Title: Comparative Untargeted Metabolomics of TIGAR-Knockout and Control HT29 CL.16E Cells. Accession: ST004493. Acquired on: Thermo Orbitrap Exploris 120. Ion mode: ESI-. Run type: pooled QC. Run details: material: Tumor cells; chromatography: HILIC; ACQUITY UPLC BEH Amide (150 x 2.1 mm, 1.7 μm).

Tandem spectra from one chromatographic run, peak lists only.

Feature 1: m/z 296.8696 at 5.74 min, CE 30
78.9593,800
80.9653,427
171.0414,364
176.9362,1074
201.0706,761
202.0551,576
202.0788,10000
203.0863,4595
225.0200,432
260.9018,522
278.8586,3914
296.8692,5562

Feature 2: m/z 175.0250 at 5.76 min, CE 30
78.9591,10000

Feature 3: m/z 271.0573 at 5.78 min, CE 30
78.9591,602
96.9698,440
128.0358,354
143.0465,1033
165.0673,659
181.0633,411
191.0474,317
201.0710,793
202.0788,10000
203.0863,5537
225.0515,670
253.0451,302

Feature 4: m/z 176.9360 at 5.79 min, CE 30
78.9590,10000
158.9256,2844
176.9361,2588

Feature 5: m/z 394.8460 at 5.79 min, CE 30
78.9594,396
201.0711,540
202.0788,8623
203.0862,4500
218.9463,314
278.8596,881
296.8694,10000
297.8694,674

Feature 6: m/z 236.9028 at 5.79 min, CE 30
78.9590,3625
116.9285,630
138.9803,441
156.9361,171
201.0701,203
202.0788,2478
203.0862,1298
218.8919,1285
236.9026,10000

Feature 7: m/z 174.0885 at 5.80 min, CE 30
78.9590,10000
131.0823,301

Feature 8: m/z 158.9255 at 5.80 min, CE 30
41.9986,480
59.0778,474
72.9477,385
78.9590,6626
132.0323,468
133.0271,1595
158.9254,10000

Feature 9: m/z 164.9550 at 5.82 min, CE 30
75.0083,110
78.9588,446
97.9696,101
98.9634,2102
107.1106,91
121.0295,1203
126.1418,92
129.0185,96
137.9404,311
147.0455,130
149.0098,276
164.9550,10000

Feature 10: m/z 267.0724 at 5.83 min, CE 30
80.9655,424
96.9699,710
126.0563,532
143.0834,565
167.0142,349
187.0609,514
197.0938,495
201.0711,594
202.0553,549
202.0788,10000
202.1019,572
203.0866,4563
225.0086,481

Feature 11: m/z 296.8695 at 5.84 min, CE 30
78.9590,1263
80.9650,435
96.9693,407
138.9798,377
156.9365,354
158.9252,1566
171.0413,334
176.9364,571
197.9357,640
198.9473,248
201.0707,676
202.0788,7217
203.0868,3582
215.9482,507
260.9022,3203
277.9022,226
278.8590,6870
278.9002,389
279.8590,410
296.8696,10000

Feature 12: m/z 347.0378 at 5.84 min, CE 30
78.9591,2234
96.9627,403
96.9696,2214
136.9643,1364
201.0712,1129
202.0788,10000
203.0861,5229
294.7794,327

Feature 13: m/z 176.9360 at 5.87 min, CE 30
78.9590,10000
158.9253,2742
176.9358,2263

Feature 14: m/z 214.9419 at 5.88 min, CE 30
78.9591,10000
96.9696,2433
126.0558,984
140.0116,1037
196.9314,615
201.0717,503
202.0788,9175
203.0865,4355
214.9423,726

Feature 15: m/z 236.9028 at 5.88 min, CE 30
78.9590,3833
116.9286,1193
138.9804,267
156.9360,120
201.0705,119
202.0788,2158
203.0861,1050
218.8921,1229
236.9027,10000

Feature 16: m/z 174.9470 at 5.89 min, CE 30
78.9590,10000
174.9487,918

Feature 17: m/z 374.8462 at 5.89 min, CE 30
78.9591,4329
96.9697,660
201.0711,701
202.0788,10000
203.0863,4971
276.8704,878
356.8358,1187
374.8468,8901

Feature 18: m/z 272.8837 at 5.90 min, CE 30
78.9590,1444
80.9654,451
96.9696,4646
110.0361,685
116.9286,10000
117.9289,399
143.0467,922
192.0084,782
194.9008,375
201.0722,606
202.0788,7598
203.0861,3657
254.8700,1228
272.8833,2087

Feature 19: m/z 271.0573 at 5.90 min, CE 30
72.8891,350
78.9592,702
96.0461,341
96.9698,583
114.9344,654
128.0362,446
143.0467,803
152.0361,333
165.0675,607
181.0622,521
201.0714,1237
202.0788,10000
203.0861,4990
225.0513,637

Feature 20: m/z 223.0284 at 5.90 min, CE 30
66.9733,230
78.9591,1132
80.9654,234
96.9699,301
113.0358,261
126.0559,956
177.9908,374
201.0723,494
202.0788,7144
203.0859,3562
223.0286,10000

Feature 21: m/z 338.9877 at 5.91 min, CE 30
50.0233,359
78.9590,2662
96.9697,607
111.0559,335
121.0607,336
126.0553,400
128.0356,770
137.8526,300
143.0471,773
195.0779,501
197.0939,489
201.0705,997
202.0788,10000
203.0863,6032
209.0935,420
241.0115,444
320.9065,7942
321.9082,896

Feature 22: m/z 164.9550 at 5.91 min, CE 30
78.9591,253
87.0928,98
98.9633,1866
121.0295,1350
137.9406,220
147.0450,140
149.0097,349
164.9549,10000

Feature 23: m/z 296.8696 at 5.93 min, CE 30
78.9591,1508
80.9649,549
127.0518,387
158.9255,1196
176.9354,391
197.9355,412
198.9450,318
201.0700,747
202.0552,451
202.0788,8994
203.0860,5293
215.9456,344
260.9028,2495
278.8589,7817
279.1567,316
279.8620,330
296.8696,10000

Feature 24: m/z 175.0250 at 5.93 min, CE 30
78.9590,10000

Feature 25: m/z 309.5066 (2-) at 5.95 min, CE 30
78.9590,9692
80.9652,823
96.9694,1975
134.0472,10000
135.0511,546
158.9252,3376
174.9804,2382
176.9362,587
189.0768,616
192.9912,947
201.0713,479
202.0788,8853
203.0867,4448
211.0013,9658
212.0051,599
227.0677,391
254.9467,463
266.1508,370
272.9579,1934
290.9668,1534
328.0444,436

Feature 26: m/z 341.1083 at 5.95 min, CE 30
78.9593,561
79.9573,543
158.9255,518
164.0027,352
201.0710,734
202.0551,546
202.0788,10000
203.0863,5166

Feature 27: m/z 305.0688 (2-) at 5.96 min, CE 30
74.0248,2656
80.9651,386
86.0248,849
97.0407,489
99.0564,1660
100.0041,597
105.9969,580
127.0514,573
128.0354,7925
129.0388,422
135.0567,399
143.0463,10000
144.0505,389
146.0460,1051
153.0671,997
155.0826,607
160.0074,1971
165.0672,734
166.0988,526
167.0463,630
169.0620,748
175.0184,842
179.0463,2622
180.0781,414
181.0622,729
185.0569,443
197.0569,815
202.0788,1401
203.0868,585
209.0566,425
210.0885,2781
224.0681,762
225.0520,1521
253.0465,1620
254.0785,2100
272.0891,3293

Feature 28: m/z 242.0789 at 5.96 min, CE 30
78.9588,668
93.0179,580
96.9701,648
198.1136,815
201.0714,682
202.0552,535
202.0788,10000
203.0863,5747
225.0267,662

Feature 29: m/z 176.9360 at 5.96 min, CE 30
78.9590,10000
158.9256,2559
176.9357,2150

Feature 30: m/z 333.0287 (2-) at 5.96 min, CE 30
74.0249,749
97.0411,537
99.0565,520
100.0041,1129
102.0020,430
105.9969,1202
113.0358,2358
115.9115,422
128.0354,10000
143.0463,2371
146.0457,450
153.0670,637
160.0080,623
163.9142,407
169.0622,797
175.0182,2590
179.0463,1663
184.9325,1604
196.0726,2209
197.0576,592
198.9662,798
201.0716,452
202.0788,6440
203.0862,3064
210.0892,412
214.0829,1118
216.9703,4995
218.9667,865
232.9536,9390
233.9525,2710
234.9492,1947
258.9681,521
264.9258,2400
266.9222,671
304.0597,1164
362.9938,405
